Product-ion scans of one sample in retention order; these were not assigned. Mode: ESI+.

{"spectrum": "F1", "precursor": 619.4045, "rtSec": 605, "peaks": [[164.9157, 9], [226.9422, 5], [289.9347, 5], [331.9439, 8], [351.9511, 7], [393.9634, 10], [413.9673, 6], [415.9609, 8], [455.9742, 12], [475.9839, 15], [477.9786, 27], [539.9907, 66], [558.0015, 24], [619.4047, 100]]}

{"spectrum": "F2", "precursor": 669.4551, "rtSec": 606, "peaks": [[90.9751, 8], [158.9594, 11], [197.9684, 4], [226.9452, 26], [265.9534, 5], [311.2907, 3], [352.8252, 7], [667.4305, 3], [667.9291, 3], [669.4523, 100]]}

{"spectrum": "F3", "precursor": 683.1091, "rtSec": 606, "peaks": [[158.9619, 5], [226.9470, 8], [243.9356, 5], [311.2888, 4], [362.8149, 4], [668.4235, 6], [679.4294, 5], [680.4430, 4], [683.1099, 100]]}

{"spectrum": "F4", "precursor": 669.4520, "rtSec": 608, "peaks": [[90.9735, 6], [129.9825, 5], [158.9587, 12], [226.9455, 27], [265.9543, 8], [352.8280, 4], [362.9195, 4], [667.4236, 4], [667.7507, 4], [667.9106, 6], [669.4515, 100]]}

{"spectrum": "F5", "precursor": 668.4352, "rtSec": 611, "peaks": [[90.9756, 7], [158.9598, 14], [226.9465, 32], [352.8279, 3], [665.4121, 5], [668.4354, 100]]}

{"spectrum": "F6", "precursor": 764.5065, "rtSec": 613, "peaks": [[164.0033, 12], [216.9166, 6], [226.9454, 12], [621.4689, 7], [623.4904, 100], [624.4936, 52], [625.4980, 10], [719.4427, 6], [760.8215, 10], [761.1588, 22], [761.4944, 24], [761.8279, 7], [762.4929, 8], [762.8054, 8]]}

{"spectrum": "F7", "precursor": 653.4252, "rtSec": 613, "peaks": [[90.9739, 6], [107.9635, 7], [158.9594, 14], [216.9180, 3], [226.9453, 28], [242.9180, 5], [243.9340, 8], [491.7997, 3], [635.1729, 4], [635.3951, 3], [653.4239, 100]]}

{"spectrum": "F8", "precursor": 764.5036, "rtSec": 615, "peaks": [[133.0984, 5], [164.0044, 6], [216.9165, 7], [226.9445, 14], [239.2313, 6], [623.3978, 6], [623.4874, 100], [624.4915, 42], [625.4949, 7], [760.8270, 10], [761.1593, 15], [761.4929, 8], [761.8229, 8], [762.4873, 5]]}

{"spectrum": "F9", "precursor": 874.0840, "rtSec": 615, "peaks": [[117.0869, 3], [129.9841, 3], [158.9592, 4], [226.9459, 11], [362.9210, 4], [808.4665, 11], [809.4803, 2], [872.5732, 2], [874.0861, 100]]}

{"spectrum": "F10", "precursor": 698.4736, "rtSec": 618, "peaks": [[90.9742, 16], [158.9610, 20], [184.0703, 7], [226.9466, 92], [294.9326, 5], [362.9225, 10], [430.8933, 5], [559.4796, 4], [682.6861, 6], [698.4727, 100]]}

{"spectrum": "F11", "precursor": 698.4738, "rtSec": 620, "peaks": [[119.0850, 5], [158.9601, 22], [184.0682, 4], [216.9199, 5], [218.9150, 4], [226.9463, 93], [294.9332, 8], [362.9175, 7], [430.9001, 4], [559.4752, 5], [696.7615, 5], [698.4733, 100]]}

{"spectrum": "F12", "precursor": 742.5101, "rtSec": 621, "peaks": [[255.2254, 33], [256.2273, 6], [283.2568, 100], [284.2600, 18], [311.2874, 34], [312.2859, 16], [313.2847, 3], [340.3134, 33], [341.3172, 10], [368.3442, 14], [369.3467, 4], [380.3065, 9], [618.5283, 7], [742.5100, 74]]}

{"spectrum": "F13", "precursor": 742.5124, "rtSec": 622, "peaks": [[255.2262, 33], [256.2307, 5], [265.9572, 4], [283.2574, 100], [284.2594, 18], [311.2877, 34], [312.2867, 18], [340.3134, 36], [341.3166, 8], [352.2741, 4], [368.3443, 12], [380.3036, 7], [618.5302, 7], [742.5112, 66]]}

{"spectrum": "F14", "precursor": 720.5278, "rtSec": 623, "peaks": [[226.9469, 26], [255.2275, 42], [256.2299, 8], [283.2567, 100], [284.2598, 21], [311.2884, 39], [312.2940, 9], [497.2668, 9], [716.8065, 17], [717.1353, 25], [717.4669, 25], [717.8035, 14], [718.1340, 8], [720.5283, 22]]}

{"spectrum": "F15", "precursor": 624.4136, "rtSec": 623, "peaks": [[158.9600, 2], [216.9179, 2], [226.9453, 5], [331.9453, 2], [393.9623, 2], [413.9705, 2], [415.9647, 1], [455.9753, 2], [475.9832, 2], [477.9749, 3], [539.9955, 10], [558.0054, 4], [622.0154, 100], [624.4114, 15]]}

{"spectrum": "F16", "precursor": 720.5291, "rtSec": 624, "peaks": [[226.9460, 19], [243.9342, 13], [255.2266, 31], [283.2564, 100], [284.2602, 23], [311.2886, 31], [312.2910, 8], [497.2679, 13], [702.1260, 6], [716.7972, 6], [717.1339, 17], [717.4667, 11], [717.8041, 6], [720.5322, 21]]}

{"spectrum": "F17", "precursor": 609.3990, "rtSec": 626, "peaks": [[129.9840, 8], [158.9582, 7], [197.9671, 5], [200.9462, 4], [226.9485, 6], [265.9577, 9], [609.4016, 100]]}

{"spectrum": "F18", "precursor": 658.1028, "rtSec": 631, "peaks": [[226.9472, 10], [252.8765, 4], [283.2565, 7], [317.1924, 4], [655.4333, 7], [655.4778, 18], [656.4155, 6], [656.4802, 13], [656.5565, 6], [658.1017, 100]]}

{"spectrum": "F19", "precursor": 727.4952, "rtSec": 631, "peaks": [[90.9760, 10], [158.9588, 5], [184.0691, 5], [216.9174, 8], [226.9461, 10], [370.3287, 12], [648.5434, 89], [649.5430, 39], [650.5502, 6], [685.4229, 13], [727.4937, 100]]}

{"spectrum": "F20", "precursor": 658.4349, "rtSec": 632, "peaks": [[158.9619, 5], [216.9184, 4], [226.9475, 6], [252.8698, 4], [638.6577, 4], [655.4720, 14], [655.5695, 4], [656.4335, 5], [656.4844, 6], [658.4357, 100]]}

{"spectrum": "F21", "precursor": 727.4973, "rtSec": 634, "peaks": [[158.9595, 7], [216.9207, 4], [226.9477, 14], [370.3260, 4], [648.5423, 30], [649.5416, 17], [650.5516, 4], [685.4188, 8], [686.4213, 4], [707.1329, 3], [725.4988, 4], [727.4969, 100]]}

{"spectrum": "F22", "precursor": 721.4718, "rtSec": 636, "peaks": [[90.9752, 7], [158.9617, 23], [216.9155, 12], [226.9456, 74], [227.9509, 6], [242.9220, 11], [243.9362, 24], [422.8341, 6], [721.4734, 100]]}

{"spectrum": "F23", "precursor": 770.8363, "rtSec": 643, "peaks": [[90.9736, 6], [158.9604, 22], [226.9468, 100], [227.9492, 6], [265.9573, 7], [294.9351, 9], [362.9201, 29], [430.9067, 22], [520.7755, 3], [768.5368, 2], [770.8399, 13]]}

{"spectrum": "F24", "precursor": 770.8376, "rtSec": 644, "peaks": [[90.9736, 8], [158.9608, 20], [226.9016, 3], [226.9467, 100], [227.9489, 4], [228.9515, 3], [265.9585, 3], [283.2570, 2], [294.9312, 5], [362.9190, 22], [368.3493, 2], [430.9081, 14], [498.8950, 3], [770.8411, 9]]}

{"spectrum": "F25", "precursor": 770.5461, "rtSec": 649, "peaks": [[226.9476, 21], [283.2577, 78], [284.2613, 13], [311.2889, 74], [312.2930, 16], [340.3160, 34], [341.3178, 6], [368.3461, 33], [369.3499, 8], [380.3054, 5], [408.3364, 9], [646.5682, 11], [647.5716, 5], [770.5456, 100]]}

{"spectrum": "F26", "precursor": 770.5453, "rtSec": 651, "peaks": [[158.9612, 9], [226.9471, 40], [283.2588, 92], [284.2626, 17], [311.2889, 80], [312.2930, 15], [340.3147, 39], [362.9194, 10], [368.3455, 39], [369.3497, 11], [380.3084, 11], [408.3368, 10], [646.5597, 10], [770.5443, 100]]}

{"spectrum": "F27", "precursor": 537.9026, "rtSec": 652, "peaks": [[90.9736, 8], [129.9850, 23], [158.9622, 7], [197.9722, 7], [226.9484, 5], [252.2632, 13], [264.2639, 100], [265.2686, 23], [265.9550, 7], [282.2748, 18], [283.2816, 3], [520.5001, 5], [536.3225, 5]]}

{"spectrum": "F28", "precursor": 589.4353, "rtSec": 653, "peaks": [[158.9617, 4], [405.2939, 5], [487.3590, 4], [587.4091, 4], [587.5409, 14], [589.4312, 100]]}

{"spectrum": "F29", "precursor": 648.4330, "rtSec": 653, "peaks": [[90.9748, 10], [129.9868, 11], [158.9615, 31], [226.9480, 35], [240.9155, 6], [242.9218, 7], [243.9379, 8], [265.9558, 6], [308.8961, 8], [629.4130, 5], [648.4318, 100]]}

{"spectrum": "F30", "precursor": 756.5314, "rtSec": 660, "peaks": [[158.9605, 1], [226.9473, 6], [265.9561, 2], [283.2583, 2], [311.2902, 3], [370.3265, 5], [371.3259, 2], [398.3569, 4], [399.3603, 1], [676.4465, 2], [676.5757, 100], [677.4811, 2], [677.5789, 40], [678.5816, 11]]}

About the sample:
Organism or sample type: Mus musculus
Instrument: impact
Preparation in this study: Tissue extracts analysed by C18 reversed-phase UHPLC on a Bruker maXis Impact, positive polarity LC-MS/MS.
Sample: material: vagina; method: C18 RP-UHPLC positive maXis Impact; treatment: Candida colonization
